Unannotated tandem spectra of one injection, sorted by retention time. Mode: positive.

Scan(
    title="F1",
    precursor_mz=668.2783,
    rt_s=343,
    mz=[285.2433,286.2472,322.9944,379.0223,397.0310,435.2120,211.2080,287.2529,155.0109,254.2482],
    intensity=[100,23,18,9,6,5,5,4,4,3]
)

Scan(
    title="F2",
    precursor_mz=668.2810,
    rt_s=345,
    mz=[285.2430,286.2453,322.9946,397.0295,379.0177,589.2191,366.0326,435.2131,590.2203,261.0362],
    intensity=[100,22,15,13,7,6,4,4,4,4]
)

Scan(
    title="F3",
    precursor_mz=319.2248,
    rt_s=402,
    mz=[151.1120,319.2284,109.0634,152.1160,179.1415],
    intensity=[100,31,7,6,4]
)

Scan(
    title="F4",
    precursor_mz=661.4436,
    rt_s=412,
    mz=[661.4448,659.4208,643.4277,644.4248],
    intensity=[100,3,1,1]
)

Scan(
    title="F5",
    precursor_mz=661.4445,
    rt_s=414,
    mz=[661.4437,643.4301,659.4264],
    intensity=[100,2,2]
)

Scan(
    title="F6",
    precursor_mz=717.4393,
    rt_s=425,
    mz=[717.4401,601.2653,555.3829,184.0721,602.2634,661.4390],
    intensity=[100,8,7,4,3,2]
)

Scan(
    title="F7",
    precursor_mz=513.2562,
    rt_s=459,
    mz=[198.9740,421.2105,513.2542,422.2080,339.2898,104.1065,216.9877,340.2932,257.0164,423.1910],
    intensity=[100,67,28,23,16,7,6,6,5,5]
)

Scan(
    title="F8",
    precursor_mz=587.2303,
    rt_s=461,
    mz=[587.2269,511.2163,483.2248,543.2399,529.2184,512.2175,484.2223,485.2294,544.2518,482.2094,513.2214,545.2576,457.2336,500.2299],
    intensity=[100,16,14,11,8,7,7,7,6,5,5,4,4,4]
)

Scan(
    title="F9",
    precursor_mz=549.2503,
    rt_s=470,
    mz=[549.2491,546.4887,547.4920,547.2344,476.2572,528.4808,505.2272,323.1936,477.2615,529.4833,347.1960,534.2255,535.2321,184.8887],
    intensity=[100,85,34,26,17,11,9,8,7,7,6,6,5,5]
)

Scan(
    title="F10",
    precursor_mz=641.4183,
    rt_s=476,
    mz=[641.4182,623.4109,639.4008,624.4102],
    intensity=[100,1,1,1]
)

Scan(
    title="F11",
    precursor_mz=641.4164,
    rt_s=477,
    mz=[641.4178,623.4066,639.4001],
    intensity=[100,1,1]
)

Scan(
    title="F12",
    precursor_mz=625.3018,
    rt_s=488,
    mz=[622.0289,625.3019,623.0314,540.0038,552.2719,565.2816,553.2762,566.2865,558.0153,479.2492,477.9899,455.9897,551.2642],
    intensity=[100,52,26,17,14,10,5,5,5,4,4,4,3]
)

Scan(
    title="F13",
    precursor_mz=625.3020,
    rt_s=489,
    mz=[622.0286,625.3029,623.0324,540.0063,552.2724,565.2769,558.0145,477.9876,566.2878,475.9972],
    intensity=[100,30,23,14,11,6,5,5,4,3]
)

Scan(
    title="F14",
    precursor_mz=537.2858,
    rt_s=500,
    mz=[537.2871,509.2929,510.2943,437.2681,195.0032,535.2672,522.2662,422.2485,435.2538,341.3037,438.2721,282.2766,461.4194,449.2770],
    intensity=[100,47,25,10,10,8,6,5,5,5,5,5,3,3]
)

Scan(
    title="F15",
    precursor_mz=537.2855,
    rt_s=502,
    mz=[537.2863,509.2921,510.2971,437.2711,195.0044,535.2642,508.2493,438.2728,522.2628,282.2822,341.3030,436.2639,511.2955,184.8899],
    intensity=[100,31,17,12,7,6,5,4,4,4,4,4,3,3]
)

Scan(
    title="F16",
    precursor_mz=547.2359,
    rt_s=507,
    mz=[547.2333,474.2369,545.2177,545.5042,123.1174,505.2170,472.4182,532.2091,475.2459,459.2183,460.2173,184.8873,473.4116,519.2381],
    intensity=[100,22,14,13,10,7,6,6,6,5,5,5,5,4]
)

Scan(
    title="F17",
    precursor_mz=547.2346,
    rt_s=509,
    mz=[547.2344,474.2407,545.2160,475.2534,545.5077,459.2197,505.2194,532.2073,519.2281,460.2193,506.2231,531.2111,472.4149,476.2584],
    intensity=[100,26,22,15,11,9,9,7,6,6,6,5,5,5]
)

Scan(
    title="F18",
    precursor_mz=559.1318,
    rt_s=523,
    mz=[559.1299,465.2315,517.2899,557.2838,466.2340,487.4363,123.1182,198.9738,471.2227,184.8876,491.2435,486.4356,242.8482,301.0699],
    intensity=[100,12,8,7,7,7,6,6,6,5,5,4,4,4]
)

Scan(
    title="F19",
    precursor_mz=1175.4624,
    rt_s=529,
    mz=[587.2300,589.2443,588.2327,590.2488,591.2551],
    intensity=[100,78,36,30,7]
)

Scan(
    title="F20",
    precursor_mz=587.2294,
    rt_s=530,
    mz=[587.2299,543.2413,511.2111,545.2538,513.2269,483.2183,527.2078,529.2227,484.2246,485.2350,512.2149,544.2452,486.2387,482.2110],
    intensity=[100,14,13,12,12,11,10,10,10,9,6,5,5,4]
)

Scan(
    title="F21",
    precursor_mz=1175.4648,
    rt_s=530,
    mz=[587.2289,589.2441,588.2326,590.2478,591.2542],
    intensity=[100,93,40,38,8]
)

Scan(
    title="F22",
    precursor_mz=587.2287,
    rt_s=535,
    mz=[587.2287,511.2141,543.2405,483.2165,513.2285,527.2031,484.2246,529.2244,485.2349,514.2340,545.2574,528.2100,486.2383,544.2415],
    intensity=[100,17,13,13,11,10,9,9,8,7,7,6,6,6]
)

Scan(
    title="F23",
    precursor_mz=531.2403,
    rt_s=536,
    mz=[507.2759,531.2380,435.2565,447.2201,506.2323,508.2801,460.2629,463.2874,434.2487,433.1998,448.2209,505.2548,461.2322,518.2321],
    intensity=[100,74,46,38,28,14,14,13,11,9,9,9,8,8]
)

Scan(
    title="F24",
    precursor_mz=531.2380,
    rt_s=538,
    mz=[507.2759,531.2385,435.2539,447.2198,506.2321,434.2485,508.2762,433.1976,463.2899,461.2345,436.2622,518.2308,448.2164,462.2403],
    intensity=[100,73,47,45,20,16,15,11,10,10,8,8,7,7]
)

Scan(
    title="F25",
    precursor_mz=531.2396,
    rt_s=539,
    mz=[531.2407,507.2750,447.2203,435.2557,434.2474,506.2366,433.1988,461.2359,518.2310,508.2819,517.2563,462.2441,473.2330,520.2371],
    intensity=[100,66,25,24,17,14,10,8,8,8,7,6,6,6]
)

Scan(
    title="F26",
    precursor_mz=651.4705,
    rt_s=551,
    mz=[466.4620,467.4650,115.0875,379.3313,468.4660,648.4323,264.2685,448.4523,397.3369],
    intensity=[100,33,13,7,7,4,4,4,3]
)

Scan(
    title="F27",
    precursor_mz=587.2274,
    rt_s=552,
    mz=[587.2308,511.2090,585.4307,484.2206,221.1522,485.2352,543.2417,513.2309,203.1448,500.2157,165.0860,486.2394,527.2064,455.2235],
    intensity=[100,18,14,12,12,11,10,9,9,9,9,8,7,7]
)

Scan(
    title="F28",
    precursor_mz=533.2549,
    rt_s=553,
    mz=[533.2546,531.2400,458.2460,460.2626,459.2515,461.2643],
    intensity=[100,87,10,7,6,3]
)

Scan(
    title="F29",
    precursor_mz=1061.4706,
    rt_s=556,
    mz=[531.2391,532.2423,533.2532,529.2232,530.2280,534.2572],
    intensity=[100,36,29,28,13,10]
)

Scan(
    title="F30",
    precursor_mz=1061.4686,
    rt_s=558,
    mz=[531.2383,529.2234,532.2418,530.2268,533.2520,534.2584],
    intensity=[100,57,34,29,21,6]
)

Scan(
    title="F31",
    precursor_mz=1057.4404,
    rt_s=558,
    mz=[529.2232,531.2386,530.2266,532.2422,533.2524],
    intensity=[100,89,35,27,11]
)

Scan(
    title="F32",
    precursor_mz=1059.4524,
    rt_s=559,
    mz=[529.2242,531.2390,530.2277,532.2416,533.2536,534.2563],
    intensity=[100,69,38,21,16,4]
)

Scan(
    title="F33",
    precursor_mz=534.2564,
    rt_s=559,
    mz=[531.2379,532.2418,458.2456,534.2563,460.2599,459.2514,443.2249,444.2309],
    intensity=[100,56,14,12,8,8,5,3]
)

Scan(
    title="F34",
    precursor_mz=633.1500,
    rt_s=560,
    mz=[633.1517,494.4925,573.1917,357.0681,285.0114,142.9417,495.4909,226.9497,356.0648,631.3970],
    intensity=[100,17,9,5,4,3,3,3,3,3]
)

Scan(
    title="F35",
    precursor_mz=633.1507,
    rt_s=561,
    mz=[633.1510,494.4957,573.1884,357.0688,299.0608,287.0061,355.0713,356.0729,495.4915,224.0636,158.9644,225.0682,631.4129],
    intensity=[100,9,4,4,3,3,3,2,2,2,2,2,2]
)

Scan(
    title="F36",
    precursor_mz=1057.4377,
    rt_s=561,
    mz=[529.2244,530.2274,531.2384,532.2414,533.2550],
    intensity=[100,34,27,8,5]
)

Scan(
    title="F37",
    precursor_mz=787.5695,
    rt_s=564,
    mz=[184.0736,276.2332,769.5576,751.5444,440.2660,422.2551,439.2805,164.0556,770.5573,185.0773,752.5544,733.5336,569.3370,266.2488],
    intensity=[100,13,13,13,11,10,10,8,8,7,6,6,4,4]
)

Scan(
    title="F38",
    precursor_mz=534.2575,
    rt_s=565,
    mz=[531.2379,532.2419,534.2578,458.2464,460.2590,459.2502,443.2241,518.2338,461.2607,507.2752,445.2334,444.2306],
    intensity=[100,59,17,14,11,10,5,5,5,4,4,3]
)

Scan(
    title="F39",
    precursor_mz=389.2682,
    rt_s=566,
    mz=[389.2689,149.0240,192.0408,184.8890,205.0496],
    intensity=[100,20,5,5,3]
)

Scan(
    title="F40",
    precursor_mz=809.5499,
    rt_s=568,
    mz=[184.0734,809.5487],
    intensity=[100,39]
)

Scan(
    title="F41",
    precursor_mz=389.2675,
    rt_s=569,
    mz=[389.2695,149.0238,184.8897,192.0462,185.8879,205.0463],
    intensity=[100,19,5,3,3,3]
)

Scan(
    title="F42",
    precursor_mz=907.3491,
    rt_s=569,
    mz=[907.3493,515.1910],
    intensity=[100,1]
)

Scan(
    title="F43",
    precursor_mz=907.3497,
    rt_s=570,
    mz=[907.3502,515.1926,184.8888,305.9845,886.3777],
    intensity=[100,1,1,1,1]
)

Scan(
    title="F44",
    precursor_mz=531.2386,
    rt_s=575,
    mz=[529.2236,531.2386,458.2451,456.2314,457.2376,460.2635,459.2522,184.8880,518.2328,441.2110,501.2292],
    intensity=[100,79,13,13,9,4,4,4,4,4,3]
)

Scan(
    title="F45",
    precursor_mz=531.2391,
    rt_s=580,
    mz=[529.2242,531.2394,456.2281,458.2470,460.2611,457.2393,442.2143,184.8905,459.2460,441.2053],
    intensity=[100,73,12,9,7,7,5,4,4,3]
)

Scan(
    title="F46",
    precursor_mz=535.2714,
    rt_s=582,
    mz=[533.2548,535.2682,532.2424,460.2610,401.3013,262.2517,282.2770,459.2492,461.2761,518.2227,184.8924,446.2404,489.2668,280.2668],
    intensity=[100,72,61,30,11,11,11,9,9,9,9,7,5,5]
)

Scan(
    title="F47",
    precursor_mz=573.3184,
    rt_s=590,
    mz=[573.3196,126.9446,223.0691,491.3419,184.8895,571.4498,476.3294,125.9378,492.3515,352.2517,509.3625,493.3571],
    intensity=[100,27,15,13,11,11,9,8,8,7,7,6]
)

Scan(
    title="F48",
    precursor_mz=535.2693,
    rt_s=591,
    mz=[533.2565,535.2709,532.2422,460.2614,184.8871,459.2482,282.2727,461.2623,80.9493,518.2260,505.2539,445.2325,242.8457,444.2340],
    intensity=[100,90,50,18,12,10,9,6,6,6,6,5,5,5]
)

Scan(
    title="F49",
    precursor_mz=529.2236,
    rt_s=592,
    mz=[529.2241,142.9387,456.2321,457.2375,458.2440,264.2692,184.8892,442.2205,460.2559,236.2392,270.2779,158.9638,90.9771,459.2518],
    intensity=[100,16,15,8,7,6,5,5,4,3,3,3,3,2]
)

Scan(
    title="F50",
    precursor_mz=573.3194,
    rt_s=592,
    mz=[573.3192,491.3445,126.9443,125.9369,509.3589,223.0729,493.3540,184.8870,470.3739,123.0457,469.3739,476.3216,196.0493,197.0778],
    intensity=[100,19,15,10,9,8,8,6,5,5,5,5,5,4]
)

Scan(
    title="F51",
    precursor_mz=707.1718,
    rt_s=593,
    mz=[707.1679,357.0663,299.0609,184.0734,355.0709,431.0909,223.0639,705.3757,573.3225,358.0712,300.0584,361.0256,360.0300,356.0674],
    intensity=[100,5,3,3,3,2,2,2,2,2,2,2,1,1]
)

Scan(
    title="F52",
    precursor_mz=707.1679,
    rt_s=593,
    mz=[707.1671,184.0768,357.0666,358.0672,355.0700,356.0686,225.0496,573.3236,276.2651,299.0599,91.0565,224.0646,373.1019,360.0451],
    intensity=[100,3,3,3,3,3,3,2,2,2,2,2,2,2]
)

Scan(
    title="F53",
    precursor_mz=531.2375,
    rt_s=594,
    mz=[529.2236,531.2388,270.2822,456.2312,458.2429,184.8891,457.2328,460.2582,441.2050,510.4860,518.2292,443.2210,158.9642,252.2686],
    intensity=[100,99,13,13,12,11,8,7,6,6,5,4,4,4]
)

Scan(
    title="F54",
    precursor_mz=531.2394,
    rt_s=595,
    mz=[529.2227,531.2381,270.2799,458.2478,456.2301,184.8899,510.4906,459.2584,457.2351,501.2250,158.9616,455.2948,460.2624,518.2360],
    intensity=[100,98,17,15,15,9,8,8,7,7,6,5,5,5]
)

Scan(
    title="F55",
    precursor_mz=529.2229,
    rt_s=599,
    mz=[529.2249,270.2800,458.2470,456.2341,510.4878,158.9629,511.4900,252.2675,457.2420,442.2130,142.9393,184.8882,492.4782,226.9527],
    intensity=[100,16,13,10,10,8,6,5,5,5,5,5,4,4]
)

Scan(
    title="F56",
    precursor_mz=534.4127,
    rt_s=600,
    mz=[534.4130,531.2403,532.2432,460.2573,320.2198,457.3151,306.2031,458.2460,459.2560,461.2643,80.9488,507.2716,282.2805,443.2096],
    intensity=[100,32,18,6,4,4,4,4,2,2,2,2,2,2]
)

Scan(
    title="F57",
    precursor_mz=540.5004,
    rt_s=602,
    mz=[264.2695,252.2672,537.2672,282.2800,457.3041,265.2737,538.2687,458.3105,184.8888,200.9513,253.2680,492.4718,216.9268,415.3168],
    intensity=[100,31,29,26,23,22,13,13,12,11,9,6,6,5]
)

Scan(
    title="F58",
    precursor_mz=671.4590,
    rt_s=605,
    mz=[671.4588,641.4468,642.4500,413.2406,381.2510,643.4553,399.2260,526.4192,443.2523,273.1839,287.1981,400.2263,272.1945,223.0912],
    intensity=[100,75,30,27,9,8,8,6,6,5,5,4,3,3]
)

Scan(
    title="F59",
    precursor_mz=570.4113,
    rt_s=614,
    mz=[570.4099,342.2020,356.2188,357.2200,343.2061,142.9370,184.8909,200.9512,567.2673,567.3959,284.8241],
    intensity=[100,51,38,15,14,11,8,6,4,4,4]
)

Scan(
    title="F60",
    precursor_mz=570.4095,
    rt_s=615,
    mz=[570.4106,342.2023,356.2176,343.2066,357.2220,142.9379,328.1841,144.0046,200.9492,118.0229],
    intensity=[100,46,29,8,6,3,2,2,2,2]
)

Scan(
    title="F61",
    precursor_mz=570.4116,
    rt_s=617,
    mz=[570.4100,342.2023,356.2186,343.2071,357.2227,106.0503,142.9376,282.2817,342.2612,273.1788,123.0416,216.9222],
    intensity=[100,48,40,11,9,6,3,3,2,2,2,2]
)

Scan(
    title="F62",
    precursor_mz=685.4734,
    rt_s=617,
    mz=[685.4735,655.4641,656.4713,413.2383,287.1952,541.4407,570.4094,540.4405,226.9518,443.2477,286.2137,657.4713,414.2463,369.2499],
    intensity=[100,53,33,26,14,6,6,6,6,6,5,5,5,5]
)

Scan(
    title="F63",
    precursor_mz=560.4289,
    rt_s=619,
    mz=[560.4274,256.2066,264.2694,334.2335,90.9778,158.9651,284.2992,133.1014,558.4686,557.4493,332.2253,105.0737,200.9537,218.9187],
    intensity=[100,12,12,8,7,7,7,7,6,6,5,5,5,5]
)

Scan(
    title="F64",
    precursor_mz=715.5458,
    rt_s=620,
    mz=[647.5604,648.5625,548.4300,712.5150,649.5682,549.4337,216.9223,570.4174,429.3351,713.4144,184.8917,329.2426,90.9788,713.5434],
    intensity=[100,46,21,12,9,9,7,6,6,6,6,6,6,5]
)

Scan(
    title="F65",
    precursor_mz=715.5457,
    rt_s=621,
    mz=[647.5596,648.5627,649.5635,712.5033,548.4252,216.9245,429.3355,123.0426,226.9515,713.3574,713.5068,90.9766],
    intensity=[100,46,12,12,10,8,5,5,5,5,5,4]
)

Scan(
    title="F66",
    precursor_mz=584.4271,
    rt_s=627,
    mz=[584.4252,342.2017,356.2168,343.2086,357.2227,581.2847,358.2236,144.0025,273.1794,582.2770],
    intensity=[100,50,28,9,6,3,2,2,2,2]
)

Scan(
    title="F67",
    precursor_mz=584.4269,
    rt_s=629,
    mz=[584.4260,356.2178,342.2020,357.2209,106.0502,342.2623,343.2043,581.2766,343.2695,273.1812,237.2194,120.0044,144.0027,358.2259],
    intensity=[100,57,21,10,5,4,3,3,2,2,2,2,2,2]
)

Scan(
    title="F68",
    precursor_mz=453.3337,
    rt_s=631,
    mz=[187.0375,188.0410,453.3329,195.0978,451.2019,153.0549],
    intensity=[100,20,19,6,6,5]
)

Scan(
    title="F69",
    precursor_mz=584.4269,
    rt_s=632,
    mz=[584.4270,356.2180,357.2209,342.2027,273.1794],
    intensity=[100,80,15,5,3]
)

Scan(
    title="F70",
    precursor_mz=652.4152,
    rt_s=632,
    mz=[584.4269,585.4296,356.2186,650.4030,586.4304,581.4279,357.2198],
    intensity=[100,42,30,9,6,5,4]
)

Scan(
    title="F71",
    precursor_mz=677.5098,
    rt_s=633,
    mz=[677.5085,435.2840,590.4738,610.4443,674.5098,675.5385,659.4901,675.4849,660.5079,591.4780,607.3882,620.4263,226.9525],
    intensity=[100,16,8,7,6,6,6,5,5,5,5,5,4]
)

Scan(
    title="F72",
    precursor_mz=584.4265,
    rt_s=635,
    mz=[584.4262,356.2181,357.2206],
    intensity=[100,78,16]
)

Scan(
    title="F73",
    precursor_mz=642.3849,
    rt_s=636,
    mz=[584.4261,585.4283,356.2194,357.2185,586.4349],
    intensity=[100,41,25,6,6]
)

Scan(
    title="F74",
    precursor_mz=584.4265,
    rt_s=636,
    mz=[584.4254,356.2178,357.2216,581.4193,582.4244,342.2055,273.1841],
    intensity=[100,90,20,6,3,3,3]
)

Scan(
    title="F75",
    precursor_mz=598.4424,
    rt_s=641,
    mz=[598.4423,356.2178,357.2218],
    intensity=[100,65,13]
)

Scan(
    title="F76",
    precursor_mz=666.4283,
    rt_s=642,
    mz=[598.4417,599.4438,356.2191,600.4490,357.2233],
    intensity=[100,41,21,6,5]
)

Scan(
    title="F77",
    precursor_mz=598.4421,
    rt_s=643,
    mz=[598.4420,356.2184,357.2209,370.2357],
    intensity=[100,77,16,3]
)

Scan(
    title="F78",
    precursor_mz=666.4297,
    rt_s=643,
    mz=[598.4421,599.4437,356.2175,600.4500,226.9498,357.2213],
    intensity=[100,39,20,6,5,5]
)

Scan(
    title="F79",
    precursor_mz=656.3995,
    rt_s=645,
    mz=[598.4423,599.4453,356.2192,600.4496,226.9516,656.3992,164.9211],
    intensity=[100,34,22,7,5,4,3]
)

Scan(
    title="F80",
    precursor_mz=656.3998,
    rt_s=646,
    mz=[598.4418,599.4437,356.2175,600.4507,357.2217,656.4016],
    intensity=[100,36,21,7,5,4]
)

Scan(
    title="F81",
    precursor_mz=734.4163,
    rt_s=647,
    mz=[598.4419,599.4449,356.2188,600.4527,226.9552],
    intensity=[100,30,11,5,4]
)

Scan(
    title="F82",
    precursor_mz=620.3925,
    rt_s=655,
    mz=[620.3936,382.1994,540.0107,477.9862,216.9231,383.2002,158.9655,558.0152,617.4822,408.1801,541.0075,226.9501,475.9853,455.9836],
    intensity=[100,21,6,4,3,3,3,3,2,2,2,2,2,2]
)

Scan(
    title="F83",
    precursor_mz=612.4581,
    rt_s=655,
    mz=[612.4600,370.2342,609.3398,610.3416,371.2383,216.9214,158.9630,123.0434,226.9521,137.0551,181.0803,610.5146,609.4072,251.1305],
    intensity=[100,57,30,19,15,7,6,5,4,4,4,4,4,4]
)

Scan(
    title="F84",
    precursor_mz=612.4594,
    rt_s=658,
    mz=[612.4573,370.2347,609.3397,610.3440,371.2370,216.9232,158.9641,237.1127,123.0436,195.1001,197.0762,309.1653,226.9530,356.2210],
    intensity=[100,63,21,10,9,6,5,4,3,3,3,3,3,3]
)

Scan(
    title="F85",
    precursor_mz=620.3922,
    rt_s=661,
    mz=[620.3932,382.1990,540.0067,383.2003,558.0184,617.5209,455.9866,477.9857,617.4780,393.9778,408.1780,396.2146,384.1931,618.5186],
    intensity=[100,26,11,7,4,4,4,3,3,3,2,2,2,2]
)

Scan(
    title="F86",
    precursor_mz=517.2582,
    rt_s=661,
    mz=[517.2596,488.2210,515.3513,515.3904,489.2207,137.0570,334.9095,175.0352],
    intensity=[100,9,6,5,4,4,4,3]
)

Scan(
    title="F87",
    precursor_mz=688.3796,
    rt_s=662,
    mz=[620.3944,621.3957,685.4371,622.3950,685.5683,382.1971,158.9644,688.3887,237.1092,195.0988,165.0511,686.6016,686.5135,686.4366],
    intensity=[100,32,22,13,12,9,9,8,7,6,6,6,6,5]
)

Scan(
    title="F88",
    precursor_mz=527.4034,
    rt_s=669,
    mz=[287.1965,273.1823,288.1994,527.4021,158.9633,285.1779,90.9755,142.9406,525.3436,274.1848,310.2682,184.8876,299.1961,193.0842],
    intensity=[100,32,20,16,11,11,8,6,6,5,5,5,4,4]
)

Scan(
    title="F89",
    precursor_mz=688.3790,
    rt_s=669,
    mz=[620.3923,621.3970,685.4354,686.4405,226.9513,619.5305,622.4003,382.2016,216.9235,158.9650,620.5339,164.9208,621.5353,623.3876],
    intensity=[100,28,15,14,13,12,9,8,7,6,5,5,4,3]
)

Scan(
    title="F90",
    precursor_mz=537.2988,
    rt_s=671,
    mz=[264.2681,142.9386,535.2701,265.2738,282.2787,252.2669,283.2818,200.9523,144.9334,160.9494,96.0834,325.1594],
    intensity=[100,90,16,14,10,7,7,7,6,5,5,4]
)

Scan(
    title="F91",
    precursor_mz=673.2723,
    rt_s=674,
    mz=[164.9197,232.9075,142.9386,671.5948,670.3375,218.9176,620.3933,671.3835,209.0821,144.9328,671.5526],
    intensity=[100,39,28,7,5,4,4,4,4,4,4]
)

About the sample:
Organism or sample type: Kyphosus
Mass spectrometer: maXis
Preparation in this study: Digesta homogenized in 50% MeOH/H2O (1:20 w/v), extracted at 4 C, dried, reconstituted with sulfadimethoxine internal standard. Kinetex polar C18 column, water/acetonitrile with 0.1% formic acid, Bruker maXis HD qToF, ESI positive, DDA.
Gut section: hindgut
Method: polar C18, ESI positive, DDA, maXis HD
Material: gut digesta
Extract: 50% MeOH/H2O
Data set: Fishgut Samples from Kona June 2019
